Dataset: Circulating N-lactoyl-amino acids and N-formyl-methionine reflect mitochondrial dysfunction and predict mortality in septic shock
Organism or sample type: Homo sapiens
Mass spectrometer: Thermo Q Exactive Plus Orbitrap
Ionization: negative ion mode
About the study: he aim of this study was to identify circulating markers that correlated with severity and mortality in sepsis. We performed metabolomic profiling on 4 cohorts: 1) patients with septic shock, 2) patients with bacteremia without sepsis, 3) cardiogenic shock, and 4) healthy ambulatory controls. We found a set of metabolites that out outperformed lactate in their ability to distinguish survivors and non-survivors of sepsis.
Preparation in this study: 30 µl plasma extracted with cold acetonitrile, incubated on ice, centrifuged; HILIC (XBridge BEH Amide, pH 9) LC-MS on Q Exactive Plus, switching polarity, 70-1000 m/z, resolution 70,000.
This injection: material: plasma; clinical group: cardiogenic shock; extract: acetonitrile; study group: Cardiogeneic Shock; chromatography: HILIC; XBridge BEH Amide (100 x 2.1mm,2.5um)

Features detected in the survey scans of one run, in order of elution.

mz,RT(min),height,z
160.062,5.36,8.1e5,-
373.006,5.36,6.4e5,-
509.049,5.36,4.0e5,1
271.006,5.36,2.3e5,-
134.895,5.36,2.0e5,-
96.970,5.36,9.2e4,-
100.004,5.36,7.8e4,-
136.040,5.36,6.7e4,-
219.052,5.36,6.0e4,-
199.170,5.36,4.6e4,-
131.071,5.36,3.9e4,-
373.126,5.38,7.8e5,-
158.003,5.38,6.6e5,-
367.105,5.38,5.0e5,-
553.039,5.38,4.0e5,1
157.062,5.38,2.4e5,-
372.130,5.38,1.9e5,-
315.093,5.38,1.7e5,-
264.998,5.38,1.6e5,-
145.051,5.38,5.3e4,-
137.024,5.38,4.8e4,-
236.861,5.40,3.4e5,-
334.839,5.40,1.8e5,-
94.981,5.40,1.7e5,-
590.995,5.40,1.2e5,-
172.958,5.40,6.9e4,-
119.017,5.42,7.2e5,-
85.005,5.42,6.6e5,-
143.035,5.42,6.0e5,-
103.040,5.42,5.8e5,-
123.049,5.42,5.0e5,-
191.056,5.42,4.5e5,-
252.893,5.42,3.1e5,-
181.072,5.42,2.1e5,-
196.926,5.42,1.1e5,-
95.986,5.42,7.7e4,-
141.067,5.42,6.1e4,-
200.033,5.44,5.3e5,-
337.055,5.44,3.9e5,-
187.001,5.44,3.8e5,-
343.074,5.44,3.1e5,-
179.038,5.44,2.8e5,-
214.049,5.44,1.6e5,-
277.033,5.44,9.8e4,-
244.113,5.44,9.6e4,-
392.938,5.44,9.2e4,-
212.033,5.44,9.0e4,-
228.064,5.44,8.9e4,-
294.961,5.44,8.5e4,-
233.007,5.44,8.4e4,-
132.947,5.46,4.6e5,-
434.948,5.46,4.6e5,-
156.968,5.46,4.1e5,-
238.994,5.46,4.0e5,-
190.011,5.46,2.4e5,-
295.907,5.46,1.3e5,-
328.900,5.46,9.5e4,-
171.139,5.46,9.4e4,-
201.017,5.46,9.2e4,-
394.896,5.46,8.0e4,-
259.130,5.46,5.0e4,-
141.974,5.48,5.7e5,-
356.941,5.48,5.7e5,-
336.971,5.48,5.6e5,1
604.866,5.48,4.9e5,-
157.002,5.48,4.4e5,-
436.906,5.48,3.2e5,-
143.970,5.48,3.2e5,-
156.964,5.48,2.9e5,-
507.892,5.48,2.7e5,-
108.013,5.48,2.4e5,-
884.766,5.48,2.0e5,-
205.990,5.48,1.9e5,-
532.925,5.48,1.9e5,-
412.908,5.48,1.5e5,-
689.812,5.48,1.4e5,-
736.797,5.48,1.2e5,-
630.902,5.48,1.1e5,-
71.877,5.48,1.0e5,-
356.923,5.48,9.5e4,-
436.947,5.48,9.5e4,-
122.960,5.48,9.0e4,-
255.103,5.48,7.2e4,-
669.796,5.48,7.1e4,-
230.043,5.48,6.3e4,-
338.929,5.50,5.5e5,-
882.765,5.50,3.8e5,-
352.963,5.50,2.4e5,-
140.979,5.50,2.2e5,-
690.809,5.50,1.6e5,-
534.884,5.50,1.4e5,-
788.784,5.50,1.2e5,-
254.982,5.50,1.2e5,-
314.931,5.50,1.1e5,-
533.882,5.50,8.7e4,-
846.828,5.50,6.6e4,-
76.315,5.50,5.0e4,-
228.028,5.51,5.8e5,-
97.977,5.51,4.5e5,-
606.864,5.51,2.5e5,-
531.884,5.51,2.4e5,-
187.109,5.51,1.4e5,-
144.067,5.51,1.4e5,-
940.807,5.51,1.1e5,-
874.865,5.51,9.9e4,-
426.877,5.51,8.1e4,-
277.134,5.51,6.7e4,-
678.913,5.53,5.7e5,-
454.919,5.53,5.4e5,1
582.934,5.53,5.1e5,-
746.853,5.53,5.0e5,1
440.948,5.53,4.9e5,-
342.971,5.53,4.7e5,-
172.012,5.53,4.2e5,-
173.054,5.53,3.8e5,-
414.008,5.53,3.4e5,-
675.903,5.53,3.3e5,-
842.830,5.53,3.2e5,1
220.052,5.53,3.1e5,-
437.938,5.53,3.1e5,-
511.985,5.53,3.1e5,-
169.002,5.53,2.8e5,-
91.022,5.53,2.7e5,-
170.044,5.53,2.7e5,-
552.877,5.53,2.4e5,-
417.019,5.53,2.4e5,-
745.856,5.53,2.2e5,-
316.031,5.53,2.2e5,-
538.925,5.53,2.2e5,-
718.848,5.53,2.2e5,-
776.890,5.53,2.1e5,-
535.915,5.53,2.1e5,-
240.952,5.53,2.1e5,-
410.998,5.53,1.9e5,-
134.944,5.53,1.8e5,-
442.946,5.53,1.7e5,-
93.055,5.53,1.7e5,-
715.838,5.53,1.7e5,-
170.033,5.53,1.7e5,-
620.871,5.53,1.6e5,-
92.048,5.53,1.6e5,-
254.954,5.53,1.5e5,-
677.902,5.53,1.5e5,-
344.969,5.53,1.1e5,-
367.966,5.53,1.0e5,-
484.939,5.53,9.7e4,-
592.831,5.53,9.5e4,-
268.104,5.53,8.9e4,-
605.869,5.53,8.5e4,-
341.959,5.53,8.3e4,-
540.924,5.53,7.2e4,-
486.955,5.53,7.1e4,-
254.833,5.53,6.3e4,-
842.755,5.53,6.1e4,-
536.882,5.53,5.8e4,-
631.860,5.53,5.0e4,-
72.100,5.53,4.5e4,-
112.732,5.53,4.1e4,-
784.788,5.55,7.2e5,1
452.902,5.55,6.9e5,1
433.907,5.55,5.2e5,1
156.968,5.55,5.0e5,-
339.961,5.55,4.0e5,-
409.915,5.55,3.8e5,-
354.925,5.55,3.3e5,-
650.851,5.55,2.4e5,-
289.003,5.55,2.2e5,-
175.012,5.55,2.1e5,-
191.007,5.55,2.1e5,-
680.914,5.55,1.8e5,-
980.742,5.55,1.6e5,-
340.927,5.55,1.6e5,-
326.940,5.55,1.5e5,-
187.997,5.55,1.4e5,-
510.885,5.55,1.3e5,-
773.880,5.55,1.3e5,-
271.114,5.55,1.2e5,-
147.017,5.55,1.2e5,-
172.002,5.55,1.2e5,-
813.815,5.55,1.1e5,-
778.888,5.55,1.1e5,-
509.890,5.55,1.1e5,-
942.805,5.55,1.1e5,-
89.038,5.55,1.0e5,-
481.929,5.55,8.6e4,-
119.046,5.55,7.9e4,-
717.835,5.55,7.9e4,-
134.047,5.55,7.7e4,-
323.930,5.55,7.5e4,-
608.863,5.55,7.4e4,-
77.016,5.55,6.4e4,-
244.994,5.55,6.2e4,-
885.765,5.55,6.0e4,-
231.058,5.57,7.3e5,-
133.081,5.57,6.3e5,-
168.078,5.57,4.4e5,-
423.994,5.57,2.5e5,-
266.055,5.57,2.5e5,-
293.919,5.57,1.3e5,-
171.006,5.57,1.2e5,-
438.904,5.57,1.2e5,-
427.012,5.57,1.1e5,-
883.767,5.57,1.0e5,-
629.861,5.57,1.0e5,-
329.035,5.57,9.8e4,-
352.730,5.57,8.2e4,-
310.944,5.57,7.3e4,-
854.741,5.57,6.3e4,1
632.860,5.57,5.9e4,-
649.856,5.57,5.7e4,-
99.976,5.57,5.1e4,-
298.899,5.57,4.5e4,-
157.003,5.59,4.6e5,-
237.953,5.59,3.3e5,-
326.016,5.59,2.2e5,-
650.876,5.59,1.8e5,-
649.879,5.59,1.7e5,-
521.970,5.59,1.4e5,-
589.838,5.59,1.3e5,-
391.897,5.59,1.2e5,-
982.736,5.59,1.1e5,-
313.936,5.59,9.1e4,-
168.018,5.59,8.8e4,-
227.087,5.59,8.5e4,-
735.800,5.59,7.2e4,-
299.101,5.59,6.5e4,-
393.895,5.59,5.1e4,-
934.098,5.59,4.4e4,-
508.886,5.61,8.0e5,-
490.857,5.61,7.0e5,1
550.878,5.61,6.1e5,1
590.833,5.61,4.2e5,1
256.947,5.61,3.7e5,-
121.030,5.61,3.7e5,-
156.961,5.61,2.5e5,-
411.913,5.61,1.3e5,-
296.919,5.61,8.2e4,-
840.754,5.61,7.9e4,-
144.046,5.61,6.2e4,-
648.854,5.63,3.5e5,-
201.124,5.63,2.2e5,-
644.800,5.63,1.0e5,-
742.778,5.63,9.7e4,-
744.777,5.63,9.5e4,-
489.873,5.63,9.3e4,-
113.001,5.63,7.3e4,-
258.945,5.63,5.8e4,-
590.812,5.63,5.6e4,-
157.015,5.65,2.8e5,-
607.936,5.65,1.8e5,-
271.071,5.65,1.2e5,-
523.106,5.65,1.1e5,-
157.123,5.65,9.7e4,-
546.824,5.65,7.5e4,-
726.745,5.65,5.1e4,-
646.801,5.65,4.6e4,-
318.096,5.67,7.4e5,-
199.013,5.67,6.6e5,-
199.002,5.67,6.5e5,-
509.959,5.67,5.2e5,-
173.093,5.67,4.9e5,-
327.153,5.67,4.0e5,-
211.082,5.67,3.3e5,-
514.050,5.67,2.6e5,-
394.955,5.67,2.6e5,-
449.938,5.67,2.6e5,-
203.104,5.67,2.4e5,-
416.074,5.67,1.9e5,-
492.933,5.67,1.6e5,-
511.957,5.67,1.5e5,-
296.978,5.67,1.4e5,-
212.160,5.67,1.4e5,-
157.020,5.67,1.4e5,-
425.130,5.67,1.2e5,-
155.012,5.67,1.0e5,-
244.114,5.67,9.8e4,-
547.915,5.67,8.4e4,-
181.986,5.67,8.1e4,-
72.009,5.69,7.7e5,-
245.055,5.69,6.6e5,-
296.901,5.69,4.7e5,-
253.984,5.69,3.4e5,-
202.012,5.69,3.1e5,-
218.007,5.69,2.8e5,-
351.961,5.69,2.4e5,-
145.014,5.69,2.2e5,-
119.048,5.69,1.7e5,-
182.970,5.69,1.5e5,-
238.093,5.69,1.0e5,-
249.049,5.69,9.2e4,-
217.026,5.69,8.7e4,-
280.947,5.69,8.4e4,-
97.965,5.69,7.7e4,-
201.017,5.69,7.6e4,-
177.041,5.69,7.4e4,-
373.042,5.69,6.6e4,-
255.982,5.69,5.1e4,-
298.115,5.71,7.6e5,-
304.135,5.71,7.4e5,-
113.024,5.71,6.4e5,-
252.893,5.71,5.1e5,-
156.007,5.71,3.0e5,-
323.005,5.71,2.3e5,-
350.870,5.71,2.2e5,-
174.017,5.71,2.1e5,-
149.055,5.71,2.1e5,-
129.019,5.71,2.0e5,-
196.926,5.71,1.9e5,-
85.030,5.71,1.7e5,-
191.020,5.71,1.6e5,-
105.019,5.71,1.4e5,-
265.075,5.71,1.1e5,-
95.986,5.71,1.1e5,-
248.973,5.71,1.1e5,-
296.883,5.71,1.1e5,-
221.067,5.71,1.0e5,-
448.847,5.71,9.9e4,-
197.034,5.71,9.6e4,-
267.091,5.71,9.6e4,-
72.970,5.71,8.8e4,-
254.891,5.71,7.7e4,-
145.051,5.71,6.2e4,-
103.022,5.71,5.8e4,-
219.003,5.71,5.3e4,-
128.072,5.71,4.1e4,-
179.038,5.73,6.5e5,-
116.960,5.73,2.9e5,-
143.035,5.73,2.8e5,-
236.861,5.73,2.8e5,-
94.981,5.73,1.8e5,-
154.062,5.73,1.7e5,-
160.949,5.73,1.7e5,-
221.031,5.73,1.6e5,-
91.030,5.73,1.5e5,-
254.053,5.73,1.5e5,-
136.052,5.73,1.4e5,-
181.072,5.73,1.2e5,-
193.035,5.73,1.2e5,-
334.838,5.73,1.0e5,-
215.015,5.73,7.2e4,-
102.038,5.73,5.9e4,-
257.063,5.75,2.0e5,-
120.017,5.75,6.8e4,-
173.053,5.77,7.5e5,-
282.057,5.77,6.4e5,-
240.992,5.77,5.4e5,-
141.006,5.79,6.6e5,-
746.987,5.79,5.9e5,-
426.962,5.79,4.8e5,-
630.960,5.79,2.3e5,-
446.064,5.79,2.1e5,-
813.016,5.80,7.3e5,-
484.040,5.80,6.9e5,-
754.974,5.80,6.5e5,-
486.047,5.80,5.7e5,-
836.977,5.80,5.6e5,-
566.043,5.80,3.7e5,-
606.999,5.80,2.9e5,-
97.027,5.80,2.6e5,-
828.991,5.80,2.4e5,-
648.047,5.80,2.2e5,-
799.969,5.80,2.0e5,-
676.965,5.80,1.9e5,-
650.054,5.80,1.8e5,-
292.004,5.80,1.7e5,-
72.115,5.80,1.6e5,-
528.067,5.80,1.2e5,-
758.968,5.82,3.5e5,-
705.985,5.82,3.3e5,-
387.060,5.82,2.8e5,-
895.019,5.82,2.8e5,-
635.964,5.82,2.4e5,-
733.015,5.82,2.1e5,-
73.002,5.82,1.4e5,-
70.451,5.82,8.5e4,-
387.001,5.84,6.9e5,-
985.009,5.84,6.8e5,-
780.000,5.84,4.8e5,-
468.995,5.84,3.9e5,-
386.775,5.84,3.0e5,-
79.451,5.84,3.0e5,-
616.019,5.84,2.3e5,-
942.940,5.84,2.0e5,-
96.759,5.84,2.0e5,-
869.991,5.84,1.7e5,-
123.956,5.84,1.3e5,-
124.047,5.84,1.1e5,-
845.968,5.84,1.1e5,-
455.014,5.86,8.1e5,-
452.014,5.86,8.0e5,-
961.048,5.86,5.8e5,1
70.340,5.86,5.8e5,-
469.064,5.86,3.9e5,-
106.986,5.86,3.8e5,-
698.500,5.86,3.1e5,-
117.019,5.86,2.6e5,-
727.019,5.86,2.2e5,-
223.032,5.88,7.8e5,-
116.972,5.88,6.8e5,-
537.017,5.88,4.8e5,-
